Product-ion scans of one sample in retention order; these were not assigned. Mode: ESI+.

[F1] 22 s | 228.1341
M/Z:
211.0574; 206.0739; 136.0614; 159.0131; 115.1282; 224.2565; 155.0083; 166.0866; 119.0604; 117.9360; 187.9935; 167.0716; 113.9674; 212.0962; 226.0871; 157.9883; 124.9711; 168.0674; 209.1507; 164.0768; 209.0787; 224.0628
Relative intensity:
999; 982; 861; 861; 844; 844; 826; 809; 706; 654; 654; 637; 551; 551; 551; 517; 500; 500; 500; 465; 465; 448

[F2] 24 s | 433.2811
M/Z:
228.1196; 132.1139; 120.0788; 384.2010; 128.9829; 209.1017; 353.0891; 194.9715; 95.0481; 203.0567; 225.1066; 196.0679; 230.1391; 218.9830; 329.1893; 228.0033; 431.2338; 270.9849; 327.0012; 347.4056; 262.0538; 163.2036
Relative intensity:
999; 179; 169; 163; 147; 144; 140; 128; 124; 115; 115; 112; 112; 102; 102; 99; 80; 73; 64; 51; 48; 45

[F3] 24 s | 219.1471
M/Z:
217.1014; 133.0534; 178.0515; 197.0444; 201.0109; 175.0423; 132.1048; 187.1022; 199.1339; 167.1012; 203.1049; 102.0947; 175.0858; 196.0846; 110.0709; 130.0723; 217.0583; 152.9635; 173.0941; 182.9281; 141.0414; 202.0710
Relative intensity:
999; 285; 274; 274; 274; 254; 243; 238; 238; 233; 233; 228; 212; 212; 207; 207; 207; 197; 191; 186; 176; 171

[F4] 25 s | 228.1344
M/Z:
177.0545; 100.9338; 120.0780; 168.0803; 153.0497; 139.8621; 167.0730; 116.0740; 226.1081; 160.0965; 187.8844; 186.9907; 136.8565; 181.0087; 217.9741; 128.9467; 157.0716; 158.9529; 209.0385; 128.9852; 181.0516; 183.0278
Relative intensity:
999; 902; 847; 833; 819; 805; 680; 666; 652; 639; 639; 624; 611; 611; 611; 583; 583; 583; 583; 569; 569; 569

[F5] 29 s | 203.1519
M/Z:
163.0233; 124.0740; 151.0718; 185.0744; 127.0241; 105.0089; 187.0969; 183.0141; 142.1237; 201.0173; 113.9611; 115.0600; 183.1033; 183.1356; 87.0777; 169.0881; 133.0122; 157.9884; 184.9553; 106.0146; 147.0434; 188.1191
Relative intensity:
999; 965; 931; 931; 914; 846; 795; 779; 728; 728; 694; 677; 660; 660; 643; 643; 626; 593; 593; 559; 559; 525

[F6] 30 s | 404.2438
M/Z:
228.1201; 228.1567; 404.2453; 303.0777; 365.0929; 277.0433; 258.1320; 261.9767; 389.3678; 263.1279; 339.8616; 402.1753; 385.0991; 359.0340; 287.0935; 389.9688; 194.9813
Relative intensity:
999; 448; 448; 411; 401; 373; 364; 355; 355; 345; 345; 318; 271; 233; 224; 215; 47

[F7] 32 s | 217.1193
M/Z:
86.8623; 174.0352; 201.0706; 181.9845; 184.1224; 132.1026; 191.9928; 176.9325; 133.1085; 191.0206; 183.1057; 201.1158; 196.0399; 200.1180; 169.9948; 185.0769; 199.1647; 177.0067; 204.8414; 160.9512; 172.0248; 195.0909
Relative intensity:
999; 890; 890; 859; 843; 812; 812; 796; 765; 749; 734; 718; 687; 687; 640; 624; 609; 593; 593; 578; 484; 468

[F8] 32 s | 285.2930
M/Z:
228.1240; 263.9870; 133.0625; 252.8005; 283.1480; 283.1714; 247.2364; 242.0668; 225.0482; 225.0707; 189.1137; 253.0759; 201.1807; 242.9749; 270.1075; 243.2324; 245.2291; 250.1559; 282.9973; 249.9639; 249.8443; 251.1200
Relative intensity:
999; 491; 464; 455; 419; 419; 410; 375; 357; 330; 303; 294; 285; 285; 285; 277; 268; 125; 116; 107; 80; 71

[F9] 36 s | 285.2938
M/Z:
135.1158; 228.1192; 182.1698; 266.2195; 110.0729; 215.9454; 197.0163; 221.0758; 211.9400; 167.1397; 163.1425; 283.1044; 201.1750; 151.0031; 225.1005
Relative intensity:
999; 929; 876; 841; 754; 736; 719; 719; 631; 613; 561; 561; 508; 491; 316

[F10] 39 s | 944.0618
M/Z:
847.9302; 909.1264; 176.0282; 733.2806; 440.0058; 273.1346; 209.0727; 826.0289; 239.0879; 875.8267; 876.1987; 935.9399; 539.6763; 851.8697; 723.9229; 753.1101; 231.8232; 364.3700
Relative intensity:
999; 754; 735; 716; 697; 678; 659; 641; 565; 565; 528; 528; 452; 414; 283; 245; 113; 113

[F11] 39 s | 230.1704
M/Z:
228.1177; 195.9144; 228.0090; 128.9526; 183.1164; 155.1072; 185.9875; 186.9560; 131.9102; 158.9586; 118.9430; 116.0695; 225.0138; 105.9386; 133.0257; 213.0045; 165.1899; 189.9547; 109.9914; 88.0981; 197.9643; 179.9684
Relative intensity:
999; 487; 470; 461; 427; 393; 384; 384; 376; 367; 359; 350; 350; 341; 341; 324; 316; 316; 307; 299; 290; 273

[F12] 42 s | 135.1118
M/Z:
133.0968; 126.0455; 108.0237; 128.0982; 132.0680; 115.0277; 114.9658; 116.0695; 133.0738; 109.0687; 98.0948; 81.9806
Relative intensity:
999; 589; 579; 536; 536; 484; 452; 442; 442; 389; 368; 63

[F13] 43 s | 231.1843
M/Z:
229.1527; 158.9595; 229.1205; 116.0675; 214.1098; 202.0341; 209.0498; 118.1089; 147.9568; 185.0255; 211.0515; 229.2339; 183.1111; 184.1170; 113.9610; 128.9512; 216.0536; 207.8918
Relative intensity:
999; 838; 817; 623; 537; 526; 526; 505; 494; 494; 494; 483; 473; 451; 398; 333; 301; 161

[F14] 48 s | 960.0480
M/Z:
960.0524; 792.3477; 400.9825; 227.0756; 838.8862; 543.9760; 154.0928; 665.9283; 899.5400; 574.9371; 293.8531; 872.0811; 768.0286; 889.9914; 647.0872; 877.2075; 746.4084; 581.9756; 626.3854; 688.7220
Relative intensity:
999; 952; 880; 832; 832; 809; 785; 785; 713; 666; 642; 571; 476; 476; 333; 238; 214; 119; 119; 119

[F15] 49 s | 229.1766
M/Z:
183.1137; 185.9281; 190.9646; 186.9281; 227.0816; 139.0936; 143.9467; 192.9758; 123.1181; 194.1221; 146.1229; 211.0372; 187.1703; 211.1181; 113.9692; 141.0107; 176.9777; 149.1236; 131.0000; 189.9522; 204.7789
Relative intensity:
999; 317; 274; 269; 252; 242; 231; 231; 226; 226; 220; 215; 210; 210; 199; 188; 188; 177; 166; 166; 91

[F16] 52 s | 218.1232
M/Z:
186.0717; 150.9957; 135.0071; 201.1185; 158.0832; 136.0752; 146.9322; 187.1211; 114.9509; 198.9709; 199.2489; 125.0956; 211.0081; 146.9973; 128.9850; 173.0808; 169.1551
Relative intensity:
999; 947; 896; 896; 879; 810; 793; 775; 758; 724; 689; 638; 638; 620; 551; 517; 500

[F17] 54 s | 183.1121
M/Z:
159.9714; 141.9617; 133.0396; 133.0580; 144.0469; 94.0399; 143.9538; 119.0147; 140.9680; 97.9688; 140.9515; 181.1318; 150.9640; 142.9765; 155.0691; 152.9733; 181.0782; 116.9762; 125.9876; 112.9541
Relative intensity:
999; 809; 504; 504; 485; 466; 457; 447; 447; 438; 381; 381; 371; 362; 362; 343; 333; 314; 295; 266

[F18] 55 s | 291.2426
M/Z:
160.1334; 103.0763; 252.1112; 182.0865; 221.1114; 171.0604; 102.0907; 162.9697; 158.9352; 238.8143; 273.2303
Relative intensity:
999; 323; 270; 229; 229; 193; 177; 177; 156; 146; 78

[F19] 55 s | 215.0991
M/Z:
156.0009; 157.0881; 125.9876; 104.9843; 174.9865; 211.1296; 213.1517
Relative intensity:
999; 981; 892; 785; 785; 767; 749

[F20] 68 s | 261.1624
M/Z:
244.1151; 238.2305; 198.1158; 132.0998; 219.0125; 187.0233; 130.0519; 121.0271; 237.1076; 243.1364; 145.0879; 257.2533; 200.0984; 190.9382
Relative intensity:
999; 823; 571; 527; 527; 461; 384; 351; 351; 340; 329; 296; 187; 165

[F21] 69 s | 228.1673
M/Z:
183.1140; 203.0511; 157.1140; 207.9695; 118.0871; 130.1224; 200.9862; 167.0704; 182.9659; 90.8617; 115.0343; 186.9553; 226.0615; 158.9607; 136.0707; 226.1107; 144.9561; 211.1066; 97.9669; 185.9797
Relative intensity:
999; 537; 445; 445; 428; 428; 420; 386; 386; 361; 361; 361; 353; 319; 302; 302; 285; 269; 235; 176

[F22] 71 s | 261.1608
M/Z:
132.1024; 198.1226; 82.0870; 200.1967; 133.0990; 137.0939; 227.1655; 125.0979; 199.0467; 245.1231; 174.9922; 228.0211; 172.0691; 218.8768; 221.1084; 244.1146
Relative intensity:
999; 976; 681; 500; 477; 443; 431; 420; 420; 397; 386; 363; 341; 318; 318; 238

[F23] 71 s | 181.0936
M/Z:
141.9585; 168.9973; 165.0801; 95.0849; 97.9628; 115.9817; 139.0488; 167.9511; 139.9609; 96.9687; 142.0357
Relative intensity:
999; 419; 379; 322; 322; 322; 290; 250; 242; 226; 145

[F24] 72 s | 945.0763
M/Z:
679.9025; 476.1053; 801.6116; 854.0090; 945.0770; 165.0954; 774.3505; 214.9930; 657.1033; 876.5468; 397.8242; 527.3711; 879.7551; 795.9589; 443.1174; 527.1472; 935.7090; 573.8778; 529.5533; 387.1320; 791.9046; 939.6336
Relative intensity:
999; 949; 766; 766; 766; 666; 666; 649; 516; 500; 483; 483; 483; 449; 416; 416; 399; 366; 350; 316; 316; 266

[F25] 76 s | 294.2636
M/Z:
160.1337; 161.1342; 259.0052; 177.0040; 277.0461; 210.8838; 228.0121; 195.9924; 231.1027; 95.8860; 169.0620; 224.1192; 183.0948; 87.0924
Relative intensity:
999; 948; 756; 640; 628; 602; 602; 564; 538; 512; 461; 461; 448; 282

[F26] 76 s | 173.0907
M/Z:
136.0473; 101.0397; 136.9611; 83.0998; 158.0007; 111.9495; 99.0214; 130.9612
Relative intensity:
999; 948; 880; 728; 711; 643; 593; 525

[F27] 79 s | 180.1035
M/Z:
178.0833; 100.0062; 159.9731; 144.9944
Relative intensity:
999; 955; 777; 621

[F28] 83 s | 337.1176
M/Z:
218.9537; 289.1338; 168.9484; 209.9632; 335.2509; 223.0661; 335.2180; 303.2093; 268.1228; 196.9523; 298.1159; 335.1379; 243.0651; 321.1154; 273.2569; 147.0096
Relative intensity:
999; 962; 944; 870; 870; 740; 740; 573; 555; 536; 481; 481; 333; 314; 185; 93

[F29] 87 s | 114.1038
M/Z:
96.1122; 75.1021
Relative intensity:
999; 974

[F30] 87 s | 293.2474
M/Z:
293.2430; 165.0600; 139.0387; 183.9684; 123.0473; 179.0778; 255.2173; 274.9995; 291.0812; 225.1392; 273.0623; 161.1354; 273.2070; 123.9984; 273.0031; 210.1186; 142.1246; 160.1317; 207.9663
Relative intensity:
999; 505; 478; 302; 274; 269; 269; 258; 220; 203; 203; 198; 170; 165; 159; 154; 77; 77; 71

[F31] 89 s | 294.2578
M/Z:
160.1325; 95.0869; 181.0890; 237.0769; 113.9929; 183.0978; 119.0864; 186.9335; 277.1160; 279.2337; 129.9022; 292.1022; 261.7769; 217.8918; 228.0514; 248.9519; 142.1259
Relative intensity:
999; 947; 809; 792; 758; 741; 724; 724; 706; 706; 637; 637; 620; 586; 568; 534; 293

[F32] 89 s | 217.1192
M/Z:
158.1535; 100.0381; 202.1163; 146.9975; 171.0579
Relative intensity:
999; 896; 871; 819; 819

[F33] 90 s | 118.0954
M/Z:
118.0852; 117.9317
Relative intensity:
999; 348

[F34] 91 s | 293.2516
M/Z:
291.0843; 139.0363; 160.1379; 148.1529; 280.9187; 291.1436; 274.2146; 140.0386; 217.1021; 161.0572; 161.1279; 249.0459; 273.2170; 273.0826; 277.1456; 185.9958; 235.1318; 252.9714; 259.2102; 123.0486; 208.0640; 148.0497
Relative intensity:
999; 886; 875; 718; 718; 617; 573; 550; 550; 528; 528; 528; 505; 483; 471; 426; 426; 426; 426; 415; 415; 404

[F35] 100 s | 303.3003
M/Z:
244.9957; 143.1121; 199.0635; 268.0410; 165.0852; 105.0740; 160.9713; 261.1009; 167.1114; 290.0850; 269.2021
Relative intensity:
999; 881; 862; 842; 783; 764; 725; 725; 685; 685; 666

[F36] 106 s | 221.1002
M/Z:
148.9948; 207.0491; 202.9233; 123.1225; 176.0786; 200.0392; 136.0706; 176.1446; 165.0392; 167.0806
Relative intensity:
999; 903; 768; 749; 749; 711; 653; 653; 423; 346

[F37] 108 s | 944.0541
M/Z:
942.5215; 703.2708; 909.3250; 605.0305; 848.9105; 688.9306; 482.0862; 424.9542; 648.8802; 444.8913; 199.2405; 652.1948
Relative intensity:
999; 660; 593; 576; 542; 508; 423; 406; 389; 339; 102; 85

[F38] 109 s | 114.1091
M/Z:
78.9867; 106.8501
Relative intensity:
999; 981

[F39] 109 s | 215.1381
M/Z:
154.0928; 125.0956; 201.1017; 171.9700; 174.9914; 185.2393; 193.0006; 121.0686; 195.0909; 125.9898; 128.9873; 144.0827; 186.1614; 213.0657; 155.1395; 213.1150; 115.0918; 138.9808
Relative intensity:
999; 963; 836; 799; 799; 799; 799; 781; 763; 726; 726; 726; 726; 618; 527; 472; 254; 109

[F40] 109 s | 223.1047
M/Z:
99.9703; 159.0480; 162.9646; 184.0305; 174.9869; 209.0789; 111.9684; 133.0648; 140.9939; 162.1095; 164.0716; 121.0970; 135.0741; 175.9966; 141.9576; 97.9707; 221.0343; 189.0179; 205.0265; 127.9564; 165.1286; 207.0490
Relative intensity:
999; 979; 979; 959; 919; 919; 879; 879; 879; 879; 859; 839; 839; 839; 819; 779; 779; 739; 719; 699; 679; 619

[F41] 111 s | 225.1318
M/Z:
223.0948; 179.0538; 177.9902; 223.0359; 209.0957; 115.0918; 207.1320; 167.1087; 173.1358; 183.9279; 206.0850; 161.9068; 223.1311; 141.9573; 186.0500; 190.0782; 182.9602; 177.0251; 191.1443; 163.9365; 157.9981; 181.1852
Relative intensity:
999; 580; 368; 350; 319; 306; 287; 275; 262; 262; 262; 256; 250; 237; 237; 237; 231; 219; 219; 200; 162; 156

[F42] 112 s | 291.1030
M/Z:
139.0368; 160.1324; 123.0449; 147.0456; 289.2045; 179.0646; 161.1305; 122.8885; 161.0143; 95.0829; 183.1003; 200.9155; 114.9616; 205.9423; 124.0495; 196.9772; 273.2102; 119.0494; 156.1425; 140.0433; 165.0560; 148.0488
Relative intensity:
999; 682; 664; 308; 264; 246; 238; 229; 229; 224; 224; 220; 216; 211; 207; 207; 207; 194; 194; 185; 185; 180

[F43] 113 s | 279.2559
M/Z:
261.0527; 195.0686; 220.1352; 218.9240; 177.0119; 149.0069; 140.9491; 233.0613; 234.9854; 165.0673; 261.1459; 207.1378; 199.1057; 253.9726
Relative intensity:
999; 856; 771; 757; 685; 671; 657; 628; 614; 585; 557; 528; 442; 185

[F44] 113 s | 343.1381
M/Z:
242.9314; 282.2880; 201.0904; 299.1852; 206.0023
Relative intensity:
999; 874; 749; 687; 104

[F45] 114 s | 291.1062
M/Z:
139.0397; 165.0558; 160.1325; 201.0228; 176.0998; 189.0482; 246.1171; 147.0423; 220.9547; 123.0453; 140.0481; 231.1543; 207.0541; 117.0236; 207.0728; 280.0190; 91.0534; 274.2116; 273.2172; 289.1234; 236.9758; 119.0473
Relative intensity:
999; 590; 442; 362; 355; 349; 342; 329; 322; 302; 295; 282; 275; 268; 268; 268; 261; 261; 255; 241; 235; 201

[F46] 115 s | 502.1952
M/Z:
137.0603; 210.9563; 363.0876; 441.2931; 311.9942; 111.0837; 354.9764; 113.0853; 484.9704
Relative intensity:
999; 978; 935; 723; 680; 659; 425; 404; 255

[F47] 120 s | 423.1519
M/Z:
291.0868; 139.0371; 223.0876; 404.1167; 153.0520; 224.1014; 357.2069; 252.0480; 236.9787; 258.0197; 293.0824; 225.1049; 333.0750; 381.0671; 130.0836; 304.9893; 403.9887; 161.0623; 397.0388; 255.1284; 315.1870; 380.2012
Relative intensity:
999; 869; 799; 530; 452; 417; 417; 408; 374; 374; 365; 339; 339; 339; 330; 330; 304; 295; 295; 287; 278; 269

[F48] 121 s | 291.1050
M/Z:
139.0384; 160.1338; 123.0433; 147.0423; 112.0675; 165.0530; 140.0481; 209.0873; 251.0444; 97.0569; 228.9478; 252.8987; 274.1621; 207.0651; 153.0570; 205.0779; 240.0430; 289.2994; 118.9084; 179.0620; 248.7321; 151.0350
Relative intensity:
999; 384; 353; 316; 235; 235; 204; 190; 184; 173; 156; 156; 156; 153; 139; 133; 133; 129; 126; 119; 116; 109

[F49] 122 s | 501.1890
M/Z:
458.2126; 123.0453; 299.1510; 199.9802; 476.4142; 285.1073; 371.1294; 416.3423; 498.1411; 383.2733; 143.0504; 253.1363; 381.0130; 420.0743; 355.2616; 325.8400; 187.0424; 481.8682; 199.1171; 370.9339; 299.7950; 226.2607
Relative intensity:
999; 961; 961; 942; 903; 864; 845; 845; 845; 826; 711; 691; 672; 672; 653; 576; 500; 480; 423; 365; 250; 115

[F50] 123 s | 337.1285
M/Z:
224.1225; 135.0026; 208.1044; 325.3336; 121.0293; 324.0641; 127.0914; 205.0382; 329.0595; 291.0454; 272.8753; 305.1564; 335.1744; 169.0156; 136.1148; 231.0788; 318.0130
Relative intensity:
999; 822; 822; 822; 773; 741; 709; 692; 692; 676; 644; 644; 628; 612; 596; 322; 274

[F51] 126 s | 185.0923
M/Z:
141.9574; 153.0562; 169.1191; 125.0603; 111.0449; 82.9385; 131.9744; 123.0797; 143.9610; 166.0973; 183.0969; 168.1164; 145.9278; 153.0792; 167.1115; 139.0371; 163.9367; 169.0878; 176.0760; 165.0905; 170.0546; 141.0556
Relative intensity:
999; 500; 331; 297; 275; 269; 269; 264; 264; 264; 264; 258; 253; 253; 253; 247; 247; 247; 247; 236; 230; 224

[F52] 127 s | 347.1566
M/Z:
185.0801; 186.0831; 154.0649; 345.1540; 109.0356; 151.0964; 311.1090; 261.0336; 265.1039; 268.0706; 274.9602; 145.0637; 184.8334; 110.0375; 171.0631; 259.0567; 293.2121; 153.0518; 215.0691; 247.0683; 263.0858; 151.0374
Relative intensity:
999; 463; 438; 335; 299; 293; 283; 273; 247; 242; 242; 227; 227; 221; 221; 221; 221; 216; 216; 206; 206; 196

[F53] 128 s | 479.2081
M/Z:
185.0757; 227.0917; 197.0790; 281.0946; 391.0813; 87.0441; 219.2097; 409.2941; 170.0545; 251.0912; 291.0822; 167.0654; 263.0874; 311.1145; 195.0551; 204.0702; 299.1095; 127.0598; 281.1289; 312.1171; 343.9938; 133.0557
Relative intensity:
999; 641; 447; 447; 398; 390; 390; 390; 382; 382; 382; 357; 357; 349; 341; 341; 341; 333; 333; 333; 333; 317

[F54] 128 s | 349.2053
M/Z:
185.0813; 153.0531; 110.0353; 259.0629; 187.0832; 170.0604; 125.0400; 125.0578; 154.0582; 334.1000; 80.9837; 287.1909; 139.0348; 186.0844; 219.9204; 173.0076; 268.0671; 140.0410; 184.9632; 298.2427; 106.8995; 127.0486
Relative intensity:
999; 793; 639; 345; 338; 330; 323; 323; 316; 316; 308; 308; 301; 294; 279; 272; 250; 242; 235; 235; 220; 213

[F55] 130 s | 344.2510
M/Z:
327.2037; 185.0823; 153.0545; 281.0523; 154.0668; 170.0546; 328.2187; 150.1021; 316.0957; 177.0517; 110.0291; 193.0450; 163.0717; 194.0555; 330.1758; 221.0730; 285.2718; 183.0654; 252.8449; 286.1060; 283.1447; 301.1714
Relative intensity:
999; 787; 593; 356; 343; 331; 331; 319; 269; 262; 250; 244; 237; 237; 231; 225; 225; 219; 206; 194; 181; 156

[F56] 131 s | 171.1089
M/Z:
169.0485; 150.0387; 110.9747; 118.9279; 141.0525; 155.0231; 155.1049; 153.0299; 142.0429; 108.1480; 128.9850; 160.9134; 133.9456; 150.9714; 154.1250; 153.0570; 109.0315; 111.0040; 136.0242; 124.9644; 127.0846; 116.9827
Relative intensity:
999; 549; 486; 468; 468; 468; 459; 450; 432; 423; 423; 405; 387; 387; 387; 369; 360; 360; 360; 333; 333; 324

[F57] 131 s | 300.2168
M/Z:
137.0585; 166.1995; 259.0566; 171.1073; 201.0058; 263.0857; 133.0844; 141.0697; 241.1420; 283.1917; 168.0596; 177.1047; 181.0595; 123.0784; 151.0692; 153.0728; 268.0670; 284.1637; 284.1906; 122.0341; 151.1108; 211.0025
Relative intensity:
999; 519; 464; 456; 417; 417; 401; 393; 385; 385; 362; 362; 354; 346; 346; 346; 330; 330; 330; 322; 322; 322

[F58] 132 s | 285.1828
M/Z:
283.1468; 235.0221; 127.0778; 137.0824; 254.8298; 122.0253; 169.0517; 98.9779; 106.0350; 128.0691; 240.9442; 265.1362; 279.0042; 242.1381; 185.0797; 140.0316; 133.0833; 283.0912; 181.0810; 271.0865; 254.0901; 195.0242
Relative intensity:
999; 464; 439; 439; 439; 432; 408; 344; 344; 328; 320; 320; 320; 312; 304; 296; 288; 280; 264; 264; 256; 224

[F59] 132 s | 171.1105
M/Z:
169.0456; 125.0935; 141.0743; 133.9892; 144.9559; 111.0102
Relative intensity:
999; 743; 729; 635; 635; 540

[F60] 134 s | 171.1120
M/Z:
150.0362; 155.0304; 153.9569; 141.0885; 143.9872; 110.9746; 135.0464; 146.0049; 169.0439
Relative intensity:
999; 833; 749; 716; 699; 683; 516; 233; 183

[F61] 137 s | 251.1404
M/Z:
233.2285; 229.0742; 231.0575; 135.1182; 235.2052; 225.9793; 227.0396; 217.1139; 232.1539; 211.0776; 106.0678; 190.9272
Relative intensity:
999; 982; 982; 896; 810; 792; 654; 603; 568; 465; 362; 103

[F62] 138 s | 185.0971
M/Z:
153.0547; 141.9585; 123.0836; 151.1157; 169.0880; 155.0752; 125.0633; 155.0430; 154.0585; 126.0547; 142.9980; 141.0863; 110.0354; 167.1012; 112.1118; 163.9392; 168.1164; 114.9553; 128.9829; 139.0889; 165.1134; 177.1763
Relative intensity:
999; 840; 613; 613; 613; 590; 579; 568; 545; 511; 488; 454; 431; 431; 420; 420; 420; 397; 397; 375; 363; 363

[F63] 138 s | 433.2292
M/Z:
229.0442; 374.1303; 99.0651; 239.0851; 236.0423; 341.1099; 313.0321; 344.0752; 193.0864; 287.1506; 321.1259; 401.1021; 431.1305; 235.1015; 195.0743; 250.1560; 293.0928; 373.1288; 324.1071; 295.1782; 143.0741; 361.0427
Relative intensity:
999; 999; 913; 844; 809; 792; 775; 775; 758; 672; 672; 586; 568; 551; 534; 534; 500; 500; 396; 379; 310; 189

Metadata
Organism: Homo sapiens
Instrument: maXis
Material: skin swab
Extract: ethanol-water (1:1)
Clinical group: healthy
Method: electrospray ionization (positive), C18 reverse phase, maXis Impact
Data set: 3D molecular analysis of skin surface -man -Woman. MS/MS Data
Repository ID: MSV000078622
